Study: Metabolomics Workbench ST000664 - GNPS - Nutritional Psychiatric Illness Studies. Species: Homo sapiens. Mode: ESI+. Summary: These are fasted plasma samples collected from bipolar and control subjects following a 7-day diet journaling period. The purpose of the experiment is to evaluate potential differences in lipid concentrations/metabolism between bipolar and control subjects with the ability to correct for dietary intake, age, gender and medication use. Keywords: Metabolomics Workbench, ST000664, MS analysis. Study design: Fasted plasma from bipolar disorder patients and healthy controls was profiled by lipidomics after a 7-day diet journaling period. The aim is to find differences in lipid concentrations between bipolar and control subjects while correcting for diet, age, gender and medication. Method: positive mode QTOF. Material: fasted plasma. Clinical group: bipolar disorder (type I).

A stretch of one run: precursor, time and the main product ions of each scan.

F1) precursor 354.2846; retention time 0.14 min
# MZ Height
59.052 10.44
59.062 2.20
87.047 7.11
89.062 3.60
99.041 2.37
100.114 10.01
101.093 1.92
103.076 52.25
119.084 3.12
146.875 8.66
148.889 8.14
163.128 4.26
165.125 1.84
175.133 29.64
195.927 4.00
232.977 16.00
233.923 2.91
233.984 24.41
250.983 3.02
251.999 3.78
271.935 7.07
273.252 2.36
285.892 2.42
293.010 10.60
293.932 4.90
294.016 7.35
319.162 1.70
319.249 4.26
319.267 2.55
319.291 5.96
336.230 12.23
337.180 1.75
337.222 12.25
337.246 3.50
337.276 1.75
354.286 100.00

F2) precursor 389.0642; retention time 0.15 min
# MZ Height
116.968 33.28
134.977 4.38
152.988 2.72
195.036 100.00
311.000 1.18
329.008 2.43
371.054 24.39
372.237 1.05
389.063 8.17

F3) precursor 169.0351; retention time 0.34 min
# MZ Height
53.011 2.92
69.008 30.28
70.037 26.83
90.912 10.19
96.015 14.40
98.030 7.94
124.009 25.07
126.027 25.50
141.034 100.00
151.016 4.93
151.031 9.85
151.076 3.28
152.003 63.07

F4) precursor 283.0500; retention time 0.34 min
# MZ Height
71.038 39.18
88.065 16.02
95.084 1.29
114.962 50.63
171.019 8.63
177.042 100.00
195.102 7.37
198.081 5.58
227.085 15.92
230.074 2.00
255.118 2.11

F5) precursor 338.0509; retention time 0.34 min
# MZ Height
71.038 24.44
73.036 5.65
88.064 20.90
90.060 4.49
105.091 4.09
107.087 2.07
124.040 3.38
126.036 1.24
141.068 1.51
177.043 100.00
179.040 97.75
194.070 1.37
196.065 1.55
230.044 5.11
232.046 6.68
249.068 1.55
283.049 1.92
285.047 12.13

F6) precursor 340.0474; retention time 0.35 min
# MZ Height
71.038 12.32
73.036 5.09
88.064 11.96
90.062 7.77
105.089 3.56
107.085 2.34
126.042 2.27
141.078 1.46
143.061 1.75
144.960 1.02
177.043 38.62
179.040 100.00
181.036 30.44
196.064 3.09
230.044 1.40
232.039 1.64
232.054 1.29
234.041 2.24
285.043 5.60
287.045 9.20

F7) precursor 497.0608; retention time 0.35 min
# MZ Height
71.036 2.79
71.051 6.52
88.065 12.37
124.038 1.23
177.043 100.00
177.065 5.88
179.040 50.83
179.060 4.44
196.096 4.64
230.048 2.51
232.050 9.26
283.055 20.46
285.049 45.04
319.129 7.90
336.049 19.25
338.049 92.33
389.067 19.62
389.082 4.36
391.056 19.67
400.286 4.42
444.043 9.31

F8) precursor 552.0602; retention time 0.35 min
# MZ Height
71.037 5.66
88.064 3.61
177.043 44.02
178.042 3.50
179.041 32.23
181.035 5.18
230.049 11.22
232.040 12.83
283.049 27.61
284.043 3.24
285.044 31.13
285.072 4.43
287.044 24.98
336.054 38.57
337.051 14.31
338.052 100.00
339.052 20.65
340.046 56.93
342.042 8.87
389.058 9.91
391.056 28.96
392.050 16.27
393.053 32.64
395.044 5.56
442.060 12.50
444.060 26.00
445.054 10.86
446.055 40.58
448.045 11.95
471.562 9.88
472.548 3.42
495.050 4.67
497.061 14.26
499.051 18.53
501.048 5.87
503.048 3.14

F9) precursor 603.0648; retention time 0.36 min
# MZ Height
177.042 36.57
179.038 12.40
179.052 6.00
194.067 5.00
198.100 6.73
230.047 6.80
232.044 5.46
255.106 5.73
283.048 47.75
283.070 4.78
284.046 9.06
285.045 39.87
302.120 6.23
315.130 4.77
315.140 2.65
336.055 61.91
337.050 24.15
338.054 100.00
340.047 6.61
389.033 5.30
389.058 30.05
390.054 8.85
390.071 10.63
391.046 27.78
442.074 10.05
444.053 31.49
446.032 3.79
469.569 3.88
470.551 17.50
495.068 11.97
497.060 35.99
549.053 2.10
550.057 14.01
550.085 10.52
585.245 4.34
586.316 6.51

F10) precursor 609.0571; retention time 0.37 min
# MZ Height
112.896 100.00
114.892 64.75
116.892 11.45
207.012 11.20
246.785 16.38
252.858 22.90
254.859 17.90
268.830 27.43
270.829 79.81
272.825 22.62
276.904 28.23
278.901 20.28
288.767 24.61
292.876 26.64
294.877 49.73
304.738 25.00
320.717 26.90
322.710 18.74
386.747 12.71
394.653 11.13
412.790 12.02
428.752 50.27
444.704 26.59
447.659 15.48
452.765 12.59
452.780 11.26
452.803 12.59
468.750 50.72
476.812 13.09
490.772 12.07
508.769 20.53
510.763 66.67
526.728 30.18
554.552 18.51
556.518 15.61
556.544 12.48

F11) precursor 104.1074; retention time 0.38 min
# MZ Height
58.065 50.68
59.071 9.57
59.089 1.88
60.080 100.00

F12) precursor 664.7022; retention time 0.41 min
# MZ Height
112.895 12.39
114.894 17.68
136.940 24.99
218.945 20.67
234.915 16.74
236.917 8.93
268.835 10.91
270.833 10.81
286.796 11.46
288.801 12.27
292.875 39.82
294.872 42.53
300.942 12.13
308.853 21.94
310.847 28.78
316.920 35.79
318.911 9.45
332.893 16.55
370.801 9.97
466.779 26.61
466.942 9.03
468.778 53.22
480.936 16.21
482.931 14.69
484.763 12.02
484.928 11.83
496.900 10.27
500.901 11.58
506.960 9.86
554.858 15.00
564.928 13.24
566.761 100.00
566.936 12.12
566.979 8.53
570.822 10.94
570.847 8.56

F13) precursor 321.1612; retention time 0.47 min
# MZ Height
94.928 10.08
96.929 29.00
112.895 2.24
136.942 20.51
136.982 3.69
138.937 100.00
140.937 35.17
140.955 6.24
160.898 15.79
160.909 2.67
162.902 4.47
176.872 18.66
178.863 4.22
178.881 4.22
220.933 7.82
220.946 50.30
222.941 23.55
222.989 73.81
223.017 39.02
223.032 17.28
223.233 4.71
236.916 2.70
238.914 50.95
238.998 14.64
239.115 6.51
276.914 33.25

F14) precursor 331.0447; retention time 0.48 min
# MZ Height
56.967 2.03
109.991 2.34
112.006 1.46
112.900 1.43
121.009 1.11
124.007 2.70
126.023 1.91
128.003 3.28
135.025 1.46
136.938 1.41
138.022 1.84
163.055 2.09
165.032 1.49
166.956 1.96
179.053 1.84
181.065 8.29
182.015 1.30
183.044 3.64
195.044 2.75
199.080 1.26
207.043 13.20
213.051 1.31
225.055 21.31
227.035 2.24
232.990 2.69
241.048 1.70
243.063 4.64
249.057 1.45
251.034 8.23
269.044 23.33
270.946 33.96
271.034 1.55
271.067 1.30
287.054 32.10
299.141 1.51
331.046 100.00

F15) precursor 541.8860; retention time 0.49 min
# MZ Height
136.932 1.08
136.977 9.05
156.044 12.35
345.967 6.90
376.918 3.60
377.924 6.01
377.941 7.81
421.911 6.35
421.940 41.26
443.913 22.46
443.932 9.77
459.885 82.52
459.917 10.60
471.367 6.04
481.897 14.25
481.925 6.11
482.155 6.11
498.137 2.07
541.882 100.00

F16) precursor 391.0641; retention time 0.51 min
# MZ Height
112.896 1.20
124.009 1.49
128.002 1.72
138.026 1.17
149.024 1.72
163.055 1.39
172.026 1.10
179.050 1.23
181.064 4.55
195.038 1.07
207.045 8.81
225.057 11.57
243.065 2.63
251.036 5.47
269.046 14.27
287.058 21.07
292.881 2.33
330.897 1.52
330.966 1.52
331.046 100.00
349.068 1.15
374.249 2.25

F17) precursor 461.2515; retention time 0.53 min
# MZ Height
136.940 2.18
136.974 1.05
138.943 1.22
160.905 4.29
176.874 4.04
244.165 1.30
269.197 1.36
278.959 1.85
280.955 2.14
294.932 2.97
294.941 3.03
296.932 8.22
318.892 1.97
318.959 3.08
318.993 1.48
319.106 1.11
334.921 2.53
346.011 1.93
346.034 3.34
360.960 1.57
362.920 4.61
362.952 5.40
378.899 5.38
378.934 15.60
379.032 1.61
379.055 1.21
400.894 2.35
400.911 3.18
401.008 2.77
401.116 1.25
401.124 2.08
416.912 4.23
424.934 4.27
425.015 1.28
443.313 1.75
461.251 100.00

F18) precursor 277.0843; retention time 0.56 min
# MZ Height
59.066 0.97
79.058 2.53
96.926 0.62
98.975 11.02
98.980 2.74
112.894 2.02
139.005 1.49
156.936 0.79
157.018 14.67
157.044 7.14
158.017 3.18
163.078 3.23
163.112 1.62
173.067 3.33
180.102 3.82
196.168 1.77
199.027 9.38
216.939 0.93
217.018 22.64
217.048 5.59
235.168 1.94
277.082 100.00

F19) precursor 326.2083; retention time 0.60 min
# MZ Height
180.191 3.54
181.026 1.18
266.146 4.31
291.130 1.50
291.201 6.01
309.228 6.19
309.273 6.19
326.212 100.00

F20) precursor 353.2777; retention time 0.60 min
# MZ Height
59.069 9.33
96.958 5.98
112.894 3.23
146.876 18.41
148.883 18.52
163.152 7.76
208.181 8.76
226.182 4.57
232.985 88.39
236.177 37.34
247.035 23.85
250.990 7.22
270.956 100.00
274.981 5.03
292.997 10.40
293.010 46.79
309.025 32.02
336.245 80.73
353.282 71.33

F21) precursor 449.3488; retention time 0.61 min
# MZ Height
74.098 12.29
256.968 0.98
351.096 1.15
361.025 2.33
376.260 51.76
389.088 10.89
389.132 6.05
389.171 4.84
393.084 4.86
393.122 3.65
412.966 1.25
414.871 5.00
431.304 12.10
432.331 1.27
449.344 100.00

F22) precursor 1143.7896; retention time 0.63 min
# MZ Height
376.259 55.47
393.286 100.00
751.510 31.08
768.537 75.93
1143.791 18.75

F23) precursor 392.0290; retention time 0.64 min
# MZ Height
60.092 6.65
85.030 7.91
119.084 5.26
124.010 2.39
133.106 3.71
149.016 2.62
149.029 3.92
181.060 1.44
182.067 6.51
184.047 4.36
207.051 10.80
208.040 4.64
209.127 4.65
225.062 6.43
226.065 1.61
251.032 3.40
269.050 14.07
270.039 7.05
270.055 8.81
275.180 1.78
287.053 5.45
288.068 10.92
302.188 5.59
320.909 1.92
331.048 17.27
332.046 100.00
350.057 4.01
357.266 6.08
374.270 12.44
375.242 19.58
375.260 23.88
376.249 18.72
376.270 22.87
377.262 8.33

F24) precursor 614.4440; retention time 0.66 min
# MZ Height
59.054 14.20
89.060 20.34
97.062 12.13
115.077 59.02
117.094 16.66
133.091 17.77
173.117 22.29
175.137 12.22
198.121 8.67
231.164 28.10
233.169 7.05
237.077 18.97
238.086 33.27
239.148 9.53
239.174 38.11
239.208 14.28
289.195 7.85
314.148 21.83
349.255 23.02
398.244 52.24
416.206 25.12
461.191 13.23
579.415 29.65
596.249 41.34
596.261 15.04
597.378 11.29
597.417 37.64
597.427 100.00

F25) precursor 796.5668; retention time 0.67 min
# MZ Height
376.261 47.95
414.213 5.88
419.979 1.71
421.318 100.00
637.370 1.54
796.567 12.47

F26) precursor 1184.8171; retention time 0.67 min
# MZ Height
432.936 1.08
434.313 100.00
809.565 27.78
809.612 1.01
1184.814 13.92

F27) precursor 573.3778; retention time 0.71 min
# MZ Height
91.057 2.05
181.103 3.92
195.037 11.03
196.037 2.33
197.037 3.89
198.128 38.50
249.182 2.73
287.151 2.35
337.097 3.05
337.113 4.07
346.027 1.55
353.082 2.60
376.270 1.61
379.224 2.16
390.967 3.29
390.987 4.93
392.976 2.06
415.224 12.28
435.214 2.31
452.974 3.98
452.991 2.95
453.030 1.77
453.278 3.54
469.060 1.80
512.922 1.88
513.105 3.14
513.181 6.90
513.230 3.14
515.333 2.52
520.421 6.00
529.148 1.91
546.723 2.59
556.372 2.61
556.414 2.78
556.448 1.31
573.372 100.00

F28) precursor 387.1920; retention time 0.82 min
# MZ Height
57.072 1.82
59.065 1.72
83.050 4.88
84.053 2.48
128.064 1.80
175.016 45.63
176.018 3.12
181.032 1.43
220.962 1.05
227.047 2.57
228.051 1.07
231.072 1.34
231.085 4.25
257.057 2.17
258.063 4.82
275.067 8.98
283.008 0.99
313.121 13.79
313.145 1.04
314.124 56.88
327.037 1.28
327.078 1.28
331.130 95.70
332.366 0.97
335.297 1.29
369.187 2.37
369.263 1.02
370.185 60.69
387.198 100.00

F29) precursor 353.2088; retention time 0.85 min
# MZ Height
59.064 1.79
146.873 4.98
148.887 3.67
148.896 2.24
195.039 0.68
221.115 0.73
232.985 15.28
233.999 1.12
250.992 3.69
293.005 10.66
300.224 0.85
353.210 100.00

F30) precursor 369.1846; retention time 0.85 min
# MZ Height
59.062 4.80
83.051 22.20
175.012 9.92
175.018 3.31
257.063 2.00
279.009 2.09
309.016 6.59
313.098 6.63
313.121 96.19
322.987 6.74
325.033 9.01
369.186 100.00

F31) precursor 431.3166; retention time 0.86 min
# MZ Height
59.059 3.36
88.084 5.47
95.088 4.26
97.071 10.05
107.088 3.01
115.073 3.12
116.968 29.60
131.085 5.00
145.102 3.51
147.118 3.53
153.137 7.21
161.131 3.70
175.111 3.86
195.033 68.72
195.061 4.07
201.170 8.26
203.171 8.31
207.059 8.38
213.165 10.63
219.171 6.47
231.206 15.51
237.084 100.00
255.162 4.65
269.183 14.34
285.225 9.84
367.299 19.54
371.148 5.61
395.297 81.72
395.318 5.79
395.379 11.58
396.307 8.70
396.335 8.70
413.305 4.44
413.325 14.39
413.333 37.03
414.321 11.86

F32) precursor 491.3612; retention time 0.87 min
# MZ Height
57.073 1.59
100.113 3.95
100.124 1.58
131.090 1.03
195.034 8.98
207.115 4.76
224.147 3.38
281.007 1.13
308.195 23.36
324.994 1.22
368.985 3.75
369.200 1.30
374.240 18.62
376.258 0.88
386.995 1.33
392.253 56.88
431.035 1.40
431.130 0.94
431.246 1.41
435.238 1.41
491.364 100.00

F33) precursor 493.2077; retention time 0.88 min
# MZ Height
88.078 5.27
100.118 14.04
175.030 11.14
184.068 11.42
195.034 6.53
227.058 8.45
239.003 52.06
311.186 14.84
313.106 4.97
331.124 78.29
339.251 20.67
351.119 15.77
353.033 21.09
364.181 44.62
374.235 21.71
377.092 21.79
387.199 22.08
392.246 16.67
395.102 42.76
420.237 23.01
432.975 11.68
433.025 11.68
433.157 77.88
451.154 55.61
451.180 33.77
475.320 12.23
475.365 18.35
475.399 10.19
476.295 100.00
476.318 18.37
493.208 12.46

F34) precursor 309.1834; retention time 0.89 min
# MZ Height
59.064 46.51
129.065 60.12
161.062 86.36
189.128 41.60
205.102 32.49
215.082 11.09
221.086 11.25
230.071 11.47
231.081 34.48
245.096 23.68
273.102 100.00
273.180 25.00

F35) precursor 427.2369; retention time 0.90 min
# MZ Height
59.063 24.39
100.111 0.53
101.114 1.06
232.992 14.14
289.271 1.34
344.990 1.46
363.320 1.50
366.989 2.01
391.309 1.04
391.326 4.15
409.327 6.90
427.235 100.00

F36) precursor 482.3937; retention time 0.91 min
# MZ Height
89.063 3.38
145.096 5.18
161.135 4.10
177.109 7.16
195.039 15.53
203.181 4.09
225.158 4.30
249.209 5.66
265.213 3.50
277.235 4.78
279.209 3.59
279.234 13.78
283.177 30.25
283.194 6.63
287.188 4.86
288.243 7.31
295.212 4.93
301.250 3.74
303.224 3.75
305.218 5.01
305.248 5.01
315.235 10.19
317.249 11.49
331.240 6.52
333.248 5.89
385.289 14.07
387.325 19.56
401.338 32.32
401.367 9.13
411.330 39.99
419.353 8.81
429.335 65.19
447.352 100.00
465.307 4.64
465.360 73.49
465.392 9.28

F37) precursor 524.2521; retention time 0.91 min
# MZ Height
165.030 2.47
175.017 2.29
211.140 1.12
224.077 1.15
241.060 1.49
249.180 1.21
275.063 1.27
321.031 1.55
331.132 13.02
338.022 3.18
339.030 1.41
369.176 1.48
377.085 6.90
387.184 2.40
387.199 7.96
394.094 1.91
395.100 18.84
433.153 8.84
433.189 1.60
451.165 100.00
453.328 1.63
489.349 2.12
507.216 3.83
507.236 4.54

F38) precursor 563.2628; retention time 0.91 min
# MZ Height
59.063 25.17
195.036 37.89
311.960 1.74
406.938 1.99
503.210 8.85
503.293 12.17
503.307 7.75
503.328 2.21
521.317 15.77
563.269 100.00

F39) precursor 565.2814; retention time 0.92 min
# MZ Height
59.061 8.20
195.035 8.17
310.999 0.71
365.139 1.54
371.057 14.60
371.075 4.94
487.296 1.78
505.235 1.81
505.309 1.81
505.320 2.72
509.217 16.85
547.357 5.66
565.281 100.00

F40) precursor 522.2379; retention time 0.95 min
# MZ Height
163.013 1.09
260.992 5.47
337.022 12.27
393.086 41.67
449.148 100.00
466.173 1.95
505.203 5.27
505.231 2.96
522.237 13.21
